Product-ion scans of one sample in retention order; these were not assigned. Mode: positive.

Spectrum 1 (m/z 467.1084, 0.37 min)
136.939:35 138.939:63 202.971:12 204.966:20 218.941:18 220.942:45 284.973:15 286.971:24 300.946:14 302.909:11 302.944:100 369.093:12 373.137:10 375.158:19 384.952:22 407.063:15 423.114:15 449.153:10

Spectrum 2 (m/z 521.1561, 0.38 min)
136.941:9 218.945:6 234.912:4 236.916:6 274.991:4 341.054:4 341.109:5 341.131:6 356.980:5 357.014:4 362.131:3 402.139:7 423.149:6 431.169:3 443.170:5 443.186:10 477.162:28 521.156:100

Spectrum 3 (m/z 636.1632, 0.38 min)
112.894:33 136.937:52 218.937:54 218.946:26 234.917:42 248.939:46 292.871:30 300.949:69 316.924:100 455.965:55 456.089:55 480.921:68 481.138:30 512.898:31 537.962:64 578.899:37 594.865:34 618.323:39

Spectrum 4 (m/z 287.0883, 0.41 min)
78.959:2 122.920:1 122.966:5 136.940:2 144.928:1 156.106:1 157.073:1 186.999:1 188.049:1 198.069:1 204.960:1 204.971:7 205.001:2 213.053:5 242.959:5 251.141:2 270.174:3 287.088:100

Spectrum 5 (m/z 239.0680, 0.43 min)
91.056:18 105.034:7 110.021:3 120.973:4 123.040:6 123.079:12 163.074:27 163.103:5 165.088:5 167.069:4 180.979:5 181.083:19 181.104:5 197.091:10 221.056:9 221.115:22 221.148:5 239.067:100

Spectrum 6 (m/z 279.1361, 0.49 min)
88.116:2 98.976:100 149.022:32 158.996:58 159.033:55 171.037:5 173.051:4 196.919:3 201.045:43 205.086:4 219.019:6 219.053:24 219.090:17 219.135:2 221.120:3 243.185:2

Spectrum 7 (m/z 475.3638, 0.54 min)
100.113:5 302.184:2 355.071:2 376.259:66 475.363:100

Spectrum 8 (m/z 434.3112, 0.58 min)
59.063:9 88.112:3 119.085:11 120.089:5 121.093:2 130.054:1 133.063:1 135.080:4 136.083:3 137.081:1 281.133:1 282.151:1 283.144:2 320.062:1 376.256:1 399.287:1 417.215:31 434.310:100

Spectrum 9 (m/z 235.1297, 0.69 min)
57.073:28 98.978:84 105.041:10 117.074:10 133.064:43 133.097:11 161.059:59 161.095:12 174.082:37 179.101:100 179.114:50 182.108:25 193.123:78

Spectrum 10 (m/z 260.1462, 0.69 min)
54.989:1 98.976:22 140.001:8 158.997:5 159.032:7 162.036:2 173.030:2 174.037:34 175.046:7 176.051:2 188.054:2 200.019:1 200.059:4 219.053:2 219.083:1 243.183:1 260.146:100

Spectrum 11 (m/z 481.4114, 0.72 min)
59.065:8 88.113:8 89.116:7 253.140:5 257.004:3 353.275:1 401.264:8 421.080:1 421.161:4 421.194:6 422.236:1 423.351:11 439.120:6 463.255:6 463.294:3 479.885:3 481.412:100

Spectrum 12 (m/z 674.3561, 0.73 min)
174.052:3 184.075:7 260.147:100 674.355:56

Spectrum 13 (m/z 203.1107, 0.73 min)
82.999:100 101.010:87 143.018:25 143.055:85 185.089:7 203.110:14

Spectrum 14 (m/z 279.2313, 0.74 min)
54.988:3 88.113:5 98.976:100 145.096:2 149.023:33 158.996:60 159.033:51 171.033:3 173.050:4 177.124:2 201.047:35 205.086:5 219.021:9 219.054:22 219.089:13

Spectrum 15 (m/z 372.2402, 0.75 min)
59.066:3 88.114:13 186.089:3 252.126:3 275.259:7 312.169:2 319.266:10 327.019:3 337.240:8 337.270:21 354.134:4 355.095:7 355.119:13 355.221:4 355.261:4 355.279:3 356.209:6 372.245:100

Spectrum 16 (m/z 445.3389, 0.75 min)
57.073:1 59.064:5 88.119:1 184.075:2 191.065:1 316.180:2 325.118:1 367.209:5 445.341:100

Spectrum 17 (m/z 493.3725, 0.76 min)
59.062:1 88.115:2 102.128:25 331.131:5 364.165:2 374.256:2 387.185:2 392.266:3 393.255:2 395.108:4 420.241:1 433.137:10 433.225:2 451.158:8 475.294:2 476.286:2 476.311:3 493.373:100

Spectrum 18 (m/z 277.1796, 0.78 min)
67.057:5 79.061:6 98.977:52 137.057:19 147.114:6 157.016:72 161.094:10 216.946:5 217.042:16 217.072:14 217.079:11 217.120:23 221.119:42 235.117:5 235.152:5 241.197:7 259.223:10 277.176:100

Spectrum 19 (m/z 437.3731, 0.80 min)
131.085:3 185.137:2 256.966:8 276.229:4 308.198:6 367.295:7 374.246:7 377.202:3 384.324:10 385.308:20 392.257:19 402.242:5 402.337:16 403.316:15 419.359:12 420.342:7 420.359:6 437.372:100

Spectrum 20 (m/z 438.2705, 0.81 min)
235.120:9 291.198:32 309.198:7 319.179:35 337.191:23 375.249:32 384.323:5 385.307:4 385.326:3 386.299:5 393.247:3 403.326:8 403.346:11 404.323:6 420.353:10 421.243:100 421.334:9 438.273:58

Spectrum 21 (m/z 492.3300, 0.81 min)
59.063:8 88.116:6 100.115:13 101.105:15 102.130:15 251.046:26 279.139:11 307.101:17 308.199:23 309.203:12 363.164:25 393.249:39 393.267:26 393.282:6 419.214:20 419.245:20 475.292:100 490.783:15

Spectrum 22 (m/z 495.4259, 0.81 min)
59.063:12 88.117:2 99.045:1 102.127:1 103.133:1 123.084:1 184.073:2 255.116:1 331.146:1 375.130:3 384.324:2 402.337:1 420.350:1 437.375:28 477.237:1 495.426:100

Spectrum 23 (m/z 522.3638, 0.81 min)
88.111:13 100.114:3 102.130:43 135.115:4 184.073:11 214.963:5 337.277:26 346.274:6 371.292:9 380.119:6 390.129:12 423.352:100 423.385:3 462.198:13 462.330:3 481.326:27 504.165:14 504.262:3

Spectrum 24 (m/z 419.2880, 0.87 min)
59.063:21 88.113:6 98.978:5 149.022:11 167.035:5 239.134:97 257.143:15 299.151:35 299.177:36 332.149:9 334.211:7 336.220:9 359.172:5 359.211:19 373.235:12 384.296:5 401.212:10 419.291:100

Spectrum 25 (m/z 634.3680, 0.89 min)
86.096:1 184.072:25 269.086:3 335.115:3 366.144:5 385.283:3 441.236:4 451.307:4 493.313:5 493.339:1 528.152:3 600.322:1 634.369:100

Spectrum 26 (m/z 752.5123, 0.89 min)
133.087:1 177.114:3 184.073:13 185.085:1 277.219:2 385.270:1 409.212:1 496.323:4 692.234:2 692.346:5 693.283:2 694.341:2 734.361:5 734.403:6 734.437:3 735.484:14 749.994:1 752.510:100

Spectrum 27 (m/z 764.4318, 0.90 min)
184.072:12 478.334:1 496.348:1 534.289:1 623.365:1 632.395:1 702.420:1 704.308:1 704.345:2 704.362:2 705.326:1 720.444:1 728.410:9 730.450:1 746.414:11 764.426:100

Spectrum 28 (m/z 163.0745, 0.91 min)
51.030:21 77.040:99 79.060:13 102.974:12 105.034:100 121.099:2 145.060:5 163.078:90

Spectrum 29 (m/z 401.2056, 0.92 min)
59.063:60 88.111:2 89.115:3 100.115:5 239.137:6 240.144:9 243.151:6 256.965:3 283.205:5 296.959:9 299.154:5 300.151:5 314.192:6 340.986:5 341.093:10 341.177:5 384.262:11 401.204:100

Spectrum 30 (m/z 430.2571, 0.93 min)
88.079:3 88.113:100 100.115:2 184.075:2 269.270:3 333.299:9 350.325:6 413.338:6 430.259:94

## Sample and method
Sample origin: Mus musculus
Sample: health: control; enos background: +/+; genotype: db/m; material: kidney
Study: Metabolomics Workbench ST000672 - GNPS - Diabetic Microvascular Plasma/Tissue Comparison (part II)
